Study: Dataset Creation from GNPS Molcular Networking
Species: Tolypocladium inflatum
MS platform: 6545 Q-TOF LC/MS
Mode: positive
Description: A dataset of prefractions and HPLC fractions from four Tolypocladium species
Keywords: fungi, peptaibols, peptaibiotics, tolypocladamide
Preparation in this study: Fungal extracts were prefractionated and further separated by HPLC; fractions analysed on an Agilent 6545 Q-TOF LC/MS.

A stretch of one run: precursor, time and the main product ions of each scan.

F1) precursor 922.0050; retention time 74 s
- strong [20-100%]: 922.0002
- weak [0-20%]: 789.9724,677.8314

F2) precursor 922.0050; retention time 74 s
- strong [20-100%]: 922.0034,789.9946,677.9677,565.9557,249.8945,166.0235,95.0088
- weak [0-20%]: 678.9697,453.9432,75.0028

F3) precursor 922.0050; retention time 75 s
- strong [20-100%]: 922.0098
- weak [0-20%]: 95.0084

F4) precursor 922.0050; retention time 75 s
- strong [20-100%]: 922.0052,789.9850,677.9727,411.9380,259.9437,236.9597,194.9485,132.9931
- weak [0-20%]: 545.9526,111.9734

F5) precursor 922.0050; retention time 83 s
- strong [20-100%]: 922.0142
- weak [0-20%]: 919.7762,813.8174,790.9756,764.0006,677.9750,552.0052

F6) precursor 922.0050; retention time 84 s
- strong [20-100%]: 922.0002,789.9926
- weak [0-20%]: 677.9729,675.9730,655.9603,574.9862,543.9615,450.9388,391.9371,339.9408

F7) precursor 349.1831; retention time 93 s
- strong [20-100%]: 349.1829,332.2257,306.1719,287.1956,241.1846,237.1035,149.0944
- weak [0-20%]: 238.8288,205.9145,89.0602

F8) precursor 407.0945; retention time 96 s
- strong [20-100%]: 407.0950,391.7566,374.1989,199.1331,89.0584
- weak [0-20%]: 362.7787,237.0078,230.8924

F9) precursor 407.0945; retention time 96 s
- strong [20-100%]: 349.1795,277.0928,156.0754,107.0068,85.0653
- weak [0-20%]: 407.0932,378.2087,177.0496,161.0947,85.0835

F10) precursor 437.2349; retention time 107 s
- strong [20-100%]: 437.2307
- weak [0-20%]: 392.9236,363.1760,355.1282

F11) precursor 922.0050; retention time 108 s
- strong [20-100%]: 922.0057,95.0113

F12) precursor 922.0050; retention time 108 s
- strong [20-100%]: 922.0108,789.9853,677.9828,563.9605,289.9363,250.9108
- weak [0-20%]: 565.9599,543.9611,359.9445,93.0138

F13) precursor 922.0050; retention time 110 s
- strong [20-100%]: 922.0095
- weak [0-20%]: 889.7324,545.9468

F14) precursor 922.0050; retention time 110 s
- strong [20-100%]: 922.0081
- weak [0-20%]: 789.9865,677.9677,311.0524

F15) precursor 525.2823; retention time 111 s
- strong [20-100%]: 525.2830,460.8440
- weak [0-20%]: 362.8637

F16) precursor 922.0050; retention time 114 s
- strong [20-100%]: 922.0129
- weak [0-20%]: 907.0000,904.9384,679.9773,677.9694

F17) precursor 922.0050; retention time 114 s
- strong [20-100%]: 922.0113
- weak [0-20%]: 789.9924,565.9632

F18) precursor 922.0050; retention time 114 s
- strong [20-100%]: 922.0089,789.9832,321.9290
- weak [0-20%]: 790.9823,677.9614,546.9572,454.9255,379.0203,167.9410,162.9617

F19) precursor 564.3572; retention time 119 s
- strong [20-100%]: 564.3526,549.3368,548.3289,501.7563,309.1896,301.0129,134.0876,133.0833,89.0584
- weak [0-20%]: 354.2185

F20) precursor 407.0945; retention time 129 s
- strong [20-100%]: 407.0941
- weak [0-20%]: 391.1806,390.8145,349.1805,347.8510,347.1741,308.8587,272.1663,257.1861

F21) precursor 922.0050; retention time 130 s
- strong [20-100%]: 922.0062,789.9852,677.9851,321.9296,249.9275,212.9182,155.9829
- weak [0-20%]: 770.9856,563.9641,238.9527

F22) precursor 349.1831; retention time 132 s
- strong [20-100%]: 280.1298,248.8423,188.8600,133.0992,57.0336

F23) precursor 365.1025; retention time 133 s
- strong [20-100%]: 365.1049,324.3647,298.8836,285.1775,267.1276,204.0545,203.0572,195.1039,185.0405
- weak [0-20%]: 324.1771

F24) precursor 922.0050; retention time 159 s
- strong [20-100%]: 922.0074
- weak [0-20%]: 904.6468,789.9843,434.1107

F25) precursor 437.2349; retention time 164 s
- strong [20-100%]: 437.2390,396.1995
- weak [0-20%]: 392.9647,392.8299,392.8026,387.1782,378.1343,350.9166,73.0658

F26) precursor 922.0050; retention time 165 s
- strong [20-100%]: 922.0085
- weak [0-20%]: 788.5933,566.9399,90.9979

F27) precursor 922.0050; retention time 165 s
- strong [20-100%]: 922.0048,789.9915,313.0692,248.9111,229.9186
- weak [0-20%]: 678.9819,677.9697,655.9628,566.9634,93.0135

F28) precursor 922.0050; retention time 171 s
- strong [20-100%]: 921.9997,678.9844,677.9763,565.9683,321.9306,250.9101,140.0668
- weak [0-20%]: 657.9754,563.9718,544.9568

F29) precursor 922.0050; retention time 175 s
- strong [20-100%]: 922.0073
- weak [0-20%]: 789.9799,772.9833,677.9626,321.9232

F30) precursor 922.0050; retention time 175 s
- strong [20-100%]: 922.0006,789.9975,678.9771,677.9775,565.9559,545.9634,321.9233,318.9257,221.9458,128.9545

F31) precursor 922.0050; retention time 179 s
- strong [20-100%]: 922.0063
- weak [0-20%]: 920.4659,789.9851,228.0010

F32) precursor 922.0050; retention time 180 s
- strong [20-100%]: 922.0107
- weak [0-20%]: 800.5989,769.9631,677.9634,675.9721,658.8417,454.9391,453.9470,238.9568

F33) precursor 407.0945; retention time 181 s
- strong [20-100%]: 407.0953,365.0929,363.1524,361.0146,333.1612,309.1825,142.9060,89.0588,84.9139
- weak [0-20%]: 155.0872

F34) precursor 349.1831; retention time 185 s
- strong [20-100%]: 349.1811
- weak [0-20%]: 304.1225,303.1873,295.0614,245.1201,147.1174,137.0971,89.0576

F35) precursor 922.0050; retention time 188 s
- strong [20-100%]: 922.0035
- weak [0-20%]: 789.9974,696.6144,677.9622,506.1663,460.0013,321.9262

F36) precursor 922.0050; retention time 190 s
- strong [20-100%]: 922.0104
- weak [0-20%]: 859.6858,789.9924,740.6045,259.9467

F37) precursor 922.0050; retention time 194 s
- strong [20-100%]: 922.0111
- weak [0-20%]: 773.1871,740.9950,704.3140,681.8503,487.0854

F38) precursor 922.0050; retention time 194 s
- strong [20-100%]: 922.0024,789.9932,226.9939
- weak [0-20%]: 807.9911,655.9584,454.9249,429.9445,423.9804,327.9808,321.9302

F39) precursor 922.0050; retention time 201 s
- strong [20-100%]: 922.0085
- weak [0-20%]: 874.9809,850.9352,790.9832,789.9865,761.9902,555.9960,93.0137

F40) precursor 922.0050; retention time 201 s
- strong [20-100%]: 922.0047,789.9855,677.9758,149.9463
- weak [0-20%]: 791.3132,678.9774,525.9562,442.9749,372.9666,170.9668

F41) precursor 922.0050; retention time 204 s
- strong [20-100%]: 922.0085
- weak [0-20%]: 321.9288

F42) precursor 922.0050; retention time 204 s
- strong [20-100%]: 922.0024,790.9885,789.9824,438.9274,299.9289,293.9058,95.0099
- weak [0-20%]: 678.9748,657.9590,62.9800

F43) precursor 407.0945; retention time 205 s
- strong [20-100%]: 407.0941
- weak [0-20%]: 369.1281,348.7984,315.1502,294.8764,252.1609

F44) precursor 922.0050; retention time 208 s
- strong [20-100%]: 922.0067,789.9927,433.9377,267.9915,258.9617,250.9109,188.9569
- weak [0-20%]: 586.9547,319.9370,93.0680

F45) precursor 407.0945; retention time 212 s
- strong [20-100%]: 407.0965
- weak [0-20%]: 391.0550,389.8141,369.1336,275.1053,195.0902

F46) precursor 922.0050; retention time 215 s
- strong [20-100%]: 922.0035
- weak [0-20%]: 879.3237,677.9825,565.9639

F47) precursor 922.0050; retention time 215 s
- strong [20-100%]: 922.0082,789.9802,677.9775,565.9553,546.9562,221.9655
- weak [0-20%]: 703.0231,607.9688,266.1119,175.9878

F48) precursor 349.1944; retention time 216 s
- strong [20-100%]: 335.2202,303.1988,293.1131,287.2301,267.1728,241.1980,174.9354,146.1195
- weak [0-20%]: 215.1403,174.9612

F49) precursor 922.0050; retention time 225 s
- strong [20-100%]: 922.0048
- weak [0-20%]: 790.9960

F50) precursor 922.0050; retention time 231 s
- strong [20-100%]: 922.0042
- weak [0-20%]: 879.5813

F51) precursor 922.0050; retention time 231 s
- strong [20-100%]: 922.0090,789.9882,565.9648,321.9323,228.9046,155.9782
- weak [0-20%]: 769.9857,627.9738,589.2316,412.9311

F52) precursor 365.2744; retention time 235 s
- strong [20-100%]: 328.8715,307.2698,263.1050,240.2275
- weak [0-20%]: 365.2787,347.1195,307.1871,307.0844,285.1830,241.2365

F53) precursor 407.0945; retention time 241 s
- strong [20-100%]: 407.0969,392.1607,348.8168,310.1056,271.1136,177.0542
- weak [0-20%]: 391.2616,369.1668,321.8230,125.9258

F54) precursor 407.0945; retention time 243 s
- strong [20-100%]: 407.0925,389.1959,153.1280,142.9365
- weak [0-20%]: 388.8647,375.1480,362.2238,194.0773,133.0839,73.0622

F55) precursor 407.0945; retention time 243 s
- strong [20-100%]: 349.1846,327.1324,287.1435,142.9373,133.0842,131.0063,103.0367
- weak [0-20%]: 373.1369,222.0773,144.0812

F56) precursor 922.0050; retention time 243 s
- strong [20-100%]: 922.0099
- weak [0-20%]: 905.1907,894.7654,176.0526

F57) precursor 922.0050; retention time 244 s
- strong [20-100%]: 922.0087
- weak [0-20%]: 807.9855,677.9703,584.8934,453.9567,332.1731,89.0611

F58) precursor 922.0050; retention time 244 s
- strong [20-100%]: 922.0088,789.9843,677.9745,342.9178,321.9265,175.9881
- weak [0-20%]: 689.3251,473.9466,431.9505,288.0051

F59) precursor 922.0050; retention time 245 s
- strong [20-100%]: 922.0079
- weak [0-20%]: 786.3566,729.5181,565.9552

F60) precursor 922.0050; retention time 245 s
- strong [20-100%]: 922.0098,321.9243
- weak [0-20%]: 790.9907,789.7859,678.9703,677.9945,655.9716,565.9633,258.9662,114.9834

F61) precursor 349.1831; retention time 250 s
- strong [20-100%]: 228.8498,213.1256,191.1087,189.1162,187.1470,143.0859,142.0771,123.0804,93.0685,81.0678

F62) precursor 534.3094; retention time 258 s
- strong [20-100%]: 177.1109,133.0838,121.0838,87.0463
- weak [0-20%]: 517.2849,491.2026,219.1197,134.0953,103.0364,89.0617

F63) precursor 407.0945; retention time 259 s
- strong [20-100%]: 407.0980
- weak [0-20%]: 369.1737,58.9602

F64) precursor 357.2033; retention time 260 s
- strong [20-100%]: 357.2085,313.2110,193.1233,193.0858,103.0755
- weak [0-20%]: 340.2568,329.8772,235.0044,207.1174,197.1319

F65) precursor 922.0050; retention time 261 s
- strong [20-100%]: 922.0025,678.9815,677.9706,566.9648,434.9309,342.9169,93.0132,73.0065
- weak [0-20%]: 453.9486,307.9733

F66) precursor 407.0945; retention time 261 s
- strong [20-100%]: 407.0954,177.0520
- weak [0-20%]: 369.1349,363.2323,363.1758,339.1566,328.1250,193.0866,89.0584,87.0431

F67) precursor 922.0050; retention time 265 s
- strong [20-100%]: 922.0057
- weak [0-20%]: 628.0982

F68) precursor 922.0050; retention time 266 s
- strong [20-100%]: 922.0062,789.9838,321.9244
- weak [0-20%]: 769.9728,677.9762,656.6400,627.3500,566.9772,342.9304,228.9076

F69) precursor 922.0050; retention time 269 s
- strong [20-100%]: 922.0080
- weak [0-20%]: 921.5862

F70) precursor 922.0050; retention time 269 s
- strong [20-100%]: 922.0081
- weak [0-20%]: 789.9909,525.0836,313.0746,153.9813

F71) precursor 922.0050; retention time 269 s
- strong [20-100%]: 922.0040,789.9847,565.9556,387.1273
- weak [0-20%]: 677.9766,445.0105,379.0203,355.0701,329.9749,250.9122

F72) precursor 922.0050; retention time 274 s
- strong [20-100%]: 922.0094
- weak [0-20%]: 912.9350,731.2588,676.9189

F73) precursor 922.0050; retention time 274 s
- strong [20-100%]: 922.0079,320.9198,238.9526
- weak [0-20%]: 789.9954,678.9634,677.9728,657.9854,657.9578,359.9391,330.9574

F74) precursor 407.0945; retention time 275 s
- strong [20-100%]: 407.0927
- weak [0-20%]: 309.1091,245.2220

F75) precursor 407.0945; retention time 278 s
- strong [20-100%]: 407.0954,311.0986,274.9032,103.0398
- weak [0-20%]: 305.0683

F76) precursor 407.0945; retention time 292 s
- strong [20-100%]: 407.0941,109.0991
- weak [0-20%]: 291.0804

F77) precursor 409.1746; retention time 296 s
- strong [20-100%]: 409.1768,87.0434
- weak [0-20%]: 322.1161,279.1400,164.9195,121.0987

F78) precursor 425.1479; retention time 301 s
- strong [20-100%]: 425.1454,173.0782,169.1009,89.0615
- weak [0-20%]: 411.2446,410.3019,385.1762,339.1500,251.0595,178.1149

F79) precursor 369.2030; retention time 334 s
- strong [20-100%]: 369.2021,353.2106
- weak [0-20%]: 353.1371,352.2072,289.2132,287.1994,263.0822,243.2095,185.0944,89.0600

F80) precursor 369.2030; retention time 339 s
- strong [20-100%]: 353.2128,239.1463,227.0096,225.1224,199.1108,157.0992,152.0602,146.0347,109.0634,87.0403

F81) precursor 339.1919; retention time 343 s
- strong [20-100%]: 339.1899,325.1242,323.1862,321.1812,269.1537,225.1608
- weak [0-20%]: 322.1837,281.1921,221.1070,209.1641

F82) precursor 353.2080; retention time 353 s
- strong [20-100%]: 337.1765,336.2008,335.1982,335.1307,217.9410,124.9908,110.1046,89.0575
- weak [0-20%]: 176.1122,84.9588

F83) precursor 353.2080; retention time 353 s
- strong [20-100%]: 250.1693,187.1075,124.9904,111.0786,56.9650
- weak [0-20%]: 295.0977,292.1092,279.1108,143.0824,81.0702

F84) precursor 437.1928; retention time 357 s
- strong [20-100%]: 437.1917
- weak [0-20%]: 397.1693,386.3141,367.1638,355.1742,334.1128,303.1194,184.0709,89.0580,85.1024

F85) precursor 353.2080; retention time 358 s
- strong [20-100%]: 276.8239,265.0862,245.1886,165.0676,160.0910,129.0695,124.9906,95.0837
- weak [0-20%]: 339.1190,272.9934

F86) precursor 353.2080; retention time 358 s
- strong [20-100%]: 259.0677,212.8659,181.1010,167.0822,124.9913,84.9584,81.0002,60.0808,56.9641,56.0567

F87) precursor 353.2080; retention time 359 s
- strong [20-100%]: 291.1005,273.0390,198.8367,167.0820,125.0220,124.9908,56.9653
- weak [0-20%]: 309.1494,118.0632,60.0806

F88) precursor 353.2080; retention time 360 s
- strong [20-100%]: 336.1982,335.1967,124.9896
- weak [0-20%]: 337.1958,337.1766,335.1278,319.0990,309.1819,307.0777,240.8780

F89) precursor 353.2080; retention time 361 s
- strong [20-100%]: 310.1181,292.1563,292.1067,277.1247,237.0933,155.0831,124.9906,118.1198,81.0011,56.9643

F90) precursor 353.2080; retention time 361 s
- strong [20-100%]: 275.0757,250.9788,219.0447,173.0929,166.0687,119.0849,91.0563,80.0575,71.0505,56.9646

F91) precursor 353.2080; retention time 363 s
- strong [20-100%]: 336.2017,335.1951
- weak [0-20%]: 336.0779,282.1658,168.1075,103.0379,56.9652

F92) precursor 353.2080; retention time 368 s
- strong [20-100%]: 225.0576,200.8793,160.1197,84.9602,80.9996,67.0543,56.9638
- weak [0-20%]: 289.0929,268.1394,59.0507

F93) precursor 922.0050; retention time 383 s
- strong [20-100%]: 922.0051
- weak [0-20%]: 915.0673,914.4752,903.9048,837.0292,770.5906,653.1885,67.0550

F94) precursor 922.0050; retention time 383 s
- strong [20-100%]: 922.0072
- weak [0-20%]: 790.9808,686.8816,657.9674,498.8140,377.1494,339.9414,320.9197,175.9910,147.1161

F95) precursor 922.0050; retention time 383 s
- strong [20-100%]: 922.0093,789.9851,677.9761,116.0288,106.9675
- weak [0-20%]: 566.9557,518.2453,479.1802,433.9315,320.9179

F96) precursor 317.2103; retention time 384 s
- strong [20-100%]: 317.2078,301.2127,273.2204,271.2032,263.1624,255.2100,191.1408,189.1156,163.1112,149.0956

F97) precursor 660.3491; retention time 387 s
- strong [20-100%]: 660.3505,642.3422,173.0553
- weak [0-20%]: 644.3381,643.3377,471.1435,446.2219,272.1145,271.1118,116.0440

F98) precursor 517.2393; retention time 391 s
- strong [20-100%]: 517.2407,133.0843
- weak [0-20%]: 503.3061,478.2143,473.3514,459.1922,309.1876,177.1099,141.1143,132.0750

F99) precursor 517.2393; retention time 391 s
- strong [20-100%]: 517.2385,416.2498,296.2109,142.9367,89.0590,88.0454
- weak [0-20%]: 398.2970,245.0447,229.1580,123.0797

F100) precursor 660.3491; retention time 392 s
- strong [20-100%]: 660.3408,642.3351,396.2219,367.1942,272.1379,271.1121,141.0495,124.0462,95.0850,90.9755
